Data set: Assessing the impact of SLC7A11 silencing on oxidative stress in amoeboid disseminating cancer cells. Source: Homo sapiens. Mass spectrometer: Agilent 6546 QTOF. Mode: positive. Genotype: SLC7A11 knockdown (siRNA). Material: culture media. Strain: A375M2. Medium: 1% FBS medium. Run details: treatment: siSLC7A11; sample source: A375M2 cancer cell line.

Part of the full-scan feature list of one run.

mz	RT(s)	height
247.106	492	1.7e4
214.926	492	1.6e4
126.935	492	1.2e4
111.011	492	7.4e3
376.891	492	7.1e3
150.054	492	6.9e3
161.017	492	6.2e3
317.110	493	3.2e4
455.117	493	1.2e4
102.942	493	7.5e3
307.094	493	6.8e3
218.938	494	1.3e4
304.094	494	7.9e3
329.075	494	7.2e3
282.891	494	6.3e3
248.064	494	6.1e3
117.930	496	1.5e4
394.107	496	1.3e4
246.933	497	1.1e4
218.888	497	9.6e3
239.965	497	9.2e3
132.101	497	8.8e3
258.168	497	8.4e3
136.930	497	6.8e3
102.925	498	3.1e4
144.101	498	1.5e4
140.949	498	9.6e3
233.167	498	7.0e3
116.940	499	2.8e4
152.069	499	1.5e4
141.101	499	9.3e3
302.890	499	7.2e3
350.168	499	5.7e3
293.042	500	2.0e4
428.826	501	2.1e4
434.841	501	1.3e4
118.946	501	6.3e3
157.082	502	6.2e3
281.097	503	1.6e4
413.138	503	1.4e4
